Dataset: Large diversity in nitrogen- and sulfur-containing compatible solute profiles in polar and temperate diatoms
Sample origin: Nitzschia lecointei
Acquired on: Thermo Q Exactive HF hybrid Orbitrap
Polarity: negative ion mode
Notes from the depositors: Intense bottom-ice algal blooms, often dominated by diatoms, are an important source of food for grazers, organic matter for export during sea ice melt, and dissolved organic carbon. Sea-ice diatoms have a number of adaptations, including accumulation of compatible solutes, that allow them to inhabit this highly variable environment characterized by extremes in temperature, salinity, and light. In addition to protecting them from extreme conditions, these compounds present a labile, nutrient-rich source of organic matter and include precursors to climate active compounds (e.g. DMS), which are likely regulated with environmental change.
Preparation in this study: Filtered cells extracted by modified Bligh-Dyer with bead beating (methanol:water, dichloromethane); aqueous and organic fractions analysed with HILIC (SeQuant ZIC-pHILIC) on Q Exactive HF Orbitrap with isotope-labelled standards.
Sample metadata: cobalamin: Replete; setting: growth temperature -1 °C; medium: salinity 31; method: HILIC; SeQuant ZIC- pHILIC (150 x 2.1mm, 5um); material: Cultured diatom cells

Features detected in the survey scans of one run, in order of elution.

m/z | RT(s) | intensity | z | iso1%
154.504 | 468 | 7.8e4 | - | -
114.935 | 469 | 2.3e5 | - | -
87.008 | 469 | 1.0e5 | - | -
60.974 | 470 | 1.1e5 | - | -
179.075 | 471 | 8.8e4 | - | -
352.007 | 471 | 6.6e4 | - | -
84.008 | 472 | 1.5e5 | - | -
73.028 | 472 | 1.1e5 | - | -
91.021 | 472 | 8.6e4 | - | -
171.831 | 473 | 3.3e5 | - | -
121.028 | 474 | 1.4e5 | - | -
167.836 | 475 | 4.4e5 | - | -
102.055 | 475 | 3.2e5 | - | -
114.935 | 475 | 2.6e5 | - | -
110.925 | 475 | 7.2e4 | - | -
131.035 | 478 | 3.7e5 | - | -
118.040 | 478 | 3.4e5 | - | -
130.040 | 478 | 3.3e5 | - | -
171.067 | 478 | 3.2e5 | - | -
186.078 | 478 | 2.3e5 | - | -
272.081 | 478 | 2.1e5 | - | -
61.005 | 478 | 1.8e5 | - | -
60.979 | 478 | 1.7e5 | - | -
96.008 | 478 | 1.3e5 | - | -
101.060 | 478 | 1.2e5 | - | -
72.992 | 478 | 1.1e5 | - | -
161.045 | 478 | 9.8e4 | - | -
173.046 | 478 | 9.4e4 | - | -
173.082 | 478 | 8.2e4 | - | -
187.097 | 479 | 1.1e5 | - | -
100.003 | 479 | 6.2e4 | - | -
65.013 | 481 | 3.8e5 | - | -
148.051 | 481 | 2.6e5 | - | -
159.001 | 481 | 1.0e5 | - | -
366.090 | 481 | 9.1e4 | - | -
136.051 | 482 | 3.0e5 | - | -
125.035 | 482 | 1.3e5 | - | -
60.974 | 482 | 8.5e4 | - | -
214.957 | 483 | 1.6e5 | - | -
188.092 | 483 | 1.2e5 | - | -
172.830 | 483 | 6.3e4 | - | -
256.094 | 483 | 8.8e4 | - | -
146.045 | 484 | 1.5e5 | - | -
170.832 | 485 | 1.2e5 | - | -
168.836 | 485 | 9.2e4 | - | -
332.993 | 486 | 5.2e5 | - | -
61.115 | 486 | 2.6e5 | - | -
87.044 | 486 | 7.8e4 | - | -
212.960 | 487 | 5.0e5 | - | -
203.082 | 487 | 1.4e5 | - | -
88.003 | 487 | 8.4e4 | - | -
208.934 | 488 | 3.6e5 | - | -
439.071 | 488 | 1.8e5 | - | -
227.437 | 488 | 1.2e5 | - | -
439.053 | 488 | 1.1e5 | - | -
81.952 | 488 | 1.1e5 | - | -
270.112 | 489 | 5.1e5 | - | -
210.931 | 489 | 1.5e5 | - | -
120.056 | 490 | 6.2e5 | - | -
130.040 | 490 | 5.4e5 | - | -
136.051 | 490 | 5.1e5 | - | -
134.035 | 490 | 4.9e5 | - | -
163.062 | 490 | 4.8e5 | - | -
82.040 | 490 | 4.6e5 | - | -
121.051 | 490 | 4.6e5 | - | -
66.009 | 490 | 4.6e5 | - | -
131.035 | 490 | 4.5e5 | - | -
171.067 | 490 | 4.4e5 | - | -
133.051 | 490 | 4.3e5 | - | -
68.013 | 490 | 4.1e5 | - | -
157.051 | 490 | 4.1e5 | - | -
118.040 | 490 | 4.0e5 | - | -
65.997 | 490 | 4.0e5 | - | -
159.067 | 490 | 3.9e5 | - | -
82.029 | 490 | 3.9e5 | - | -
122.035 | 490 | 3.7e5 | - | -
107.024 | 490 | 3.6e5 | - | -
148.051 | 490 | 3.6e5 | - | -
110.035 | 490 | 3.5e5 | - | -
186.078 | 490 | 3.4e5 | - | -
147.067 | 490 | 2.8e5 | - | -
93.008 | 490 | 2.8e5 | - | -
124.051 | 490 | 2.7e5 | - | -
81.045 | 490 | 2.4e5 | - | -
99.019 | 490 | 2.2e5 | - | -
138.066 | 490 | 2.2e5 | - | -
175.062 | 490 | 2.1e5 | - | -
162.067 | 490 | 2.0e5 | - | -
144.056 | 490 | 2.0e5 | - | -
123.055 | 490 | 2.0e5 | - | -
108.019 | 490 | 2.0e5 | - | -
177.078 | 490 | 1.9e5 | - | -
95.024 | 490 | 1.8e5 | - | -
173.083 | 490 | 1.5e5 | - | -
111.055 | 490 | 1.5e5 | - | -
189.078 | 490 | 1.5e5 | - | -
137.035 | 490 | 1.4e5 | - | -
514.128 | 490 | 1.3e5 | - | -
187.062 | 490 | 1.2e5 | - | -
210.078 | 490 | 8.8e4 | - | -
151.062 | 490 | 7.3e4 | - | -
114.935 | 491 | 2.0e5 | - | -
564.275 | 491 | 1.0e5 | - | -
345.005 | 491 | 8.9e4 | - | -
155.037 | 492 | 1.8e5 | - | -
61.005 | 492 | 1.2e5 | - | -
60.974 | 492 | 1.1e5 | - | -
286.912 | 493 | 1.2e5 | - | -
169.097 | 494 | 1.1e5 | - | -
60.975 | 494 | 8.1e4 | - | -
164.035 | 497 | 8.7e4 | - | -
232.925 | 498 | 8.5e4 | - | -
224.972 | 498 | 6.2e4 | - | -
61.115 | 499 | 1.9e5 | - | -
131.889 | 499 | 6.0e4 | - | -
250.922 | 500 | 1.2e5 | - | -
115.075 | 500 | 1.0e5 | - | -
368.958 | 500 | 9.0e4 | - | -
61.027 | 501 | 1.3e5 | - | -
155.910 | 501 | 8.6e4 | - | -
96.984 | 502 | 6.9e4 | - | -
108.901 | 502 | 6.4e4 | - | -
155.102 | 502 | 6.2e4 | - | -
60.967 | 503 | 4.1e5 | - | -
246.057 | 503 | 3.6e5 | - | -
61.017 | 503 | 3.3e5 | - | -
196.064 | 503 | 1.8e5 | - | -
60.979 | 503 | 1.2e5 | - | -
154.899 | 503 | 1.2e5 | - | -
61.001 | 504 | 5.0e5 | - | -
137.940 | 504 | 4.5e4 | - | -
101.060 | 505 | 9.5e4 | - | -
141.000 | 505 | 5.7e4 | - | -
210.931 | 505 | 5.3e4 | - | -
248.053 | 506 | 1.9e5 | - | -
61.003 | 506 | 1.3e5 | - | -
198.078 | 506 | 7.6e4 | - | -
115.039 | 506 | 6.3e4 | - | -
60.979 | 507 | 1.3e5 | - | -
95.983 | 507 | 5.3e4 | - | -
248.925 | 508 | 1.3e5 | - | -
171.138 | 508 | 6.9e4 | - | -
325.185 | 510 | 5.9e4 | - | -
61.036 | 511 | 1.1e5 | - | -
114.935 | 512 | 2.1e5 | - | -
101.023 | 512 | 5.0e4 | - | -
89.023 | 513 | 6.2e4 | - | -
131.035 | 514 | 3.4e5 | - | -
157.051 | 514 | 3.2e5 | - | -
171.067 | 514 | 3.1e5 | - | -
286.912 | 515 | 5.7e4 | - | -
61.115 | 516 | 1.9e5 | - | -
136.051 | 516 | 1.9e5 | - | -
93.008 | 516 | 1.2e5 | - | -
99.019 | 516 | 9.3e4 | - | -
60.983 | 517 | 4.2e5 | - | -
138.986 | 518 | 6.7e4 | - | -
60.984 | 519 | 4.0e5 | - | -
213.073 | 520 | 7.8e4 | - | -
180.859 | 522 | 5.2e4 | - | -
154.821 | 522 | 5.1e4 | - | -
61.115 | 522 | 2.1e5 | - | -
112.998 | 522 | 1.7e5 | - | -
150.041 | 522 | 1.6e5 | - | -
257.939 | 522 | 1.3e5 | - | -
115.003 | 522 | 1.1e5 | - | -
87.044 | 522 | 6.9e4 | - | -
137.940 | 522 | 4.5e4 | - | -
96.008 | 523 | 9.8e4 | - | -
197.973 | 523 | 6.0e4 | - | -
171.139 | 523 | 5.7e4 | - | -
323.023 | 523 | 5.7e4 | - | -
60.967 | 524 | 4.0e5 | - | -
61.018 | 524 | 1.3e5 | - | -
117.018 | 524 | 5.2e4 | - | -
214.081 | 525 | 1.3e5 | - | -
346.872 | 525 | 6.1e4 | - | -
94.924 | 526 | 6.7e5 | - | -
110.898 | 526 | 5.3e4 | - | -
158.000 | 527 | 3.0e5 | - | -
148.952 | 527 | 6.4e4 | - | -
370.954 | 527 | 4.3e4 | - | -
101.060 | 528 | 5.9e4 | - | -
212.948 | 530 | 4.6e5 | - | -
214.945 | 530 | 2.3e5 | - | -
154.899 | 530 | 1.8e5 | - | -
145.051 | 531 | 6.4e5 | - | -
65.013 | 531 | 4.5e5 | - | -
92.024 | 531 | 4.4e5 | - | -
133.051 | 531 | 3.6e5 | - | -
136.051 | 531 | 3.1e5 | - | -
66.009 | 531 | 2.8e5 | - | -
157.051 | 531 | 2.8e5 | - | -
122.035 | 531 | 2.6e5 | - | -
61.017 | 531 | 2.6e5 | - | -
186.078 | 531 | 2.3e5 | - | -
107.024 | 531 | 2.1e5 | - | -
68.013 | 531 | 1.9e5 | - | -
147.067 | 531 | 1.7e5 | - | -
155.500 | 531 | 1.4e5 | - | -
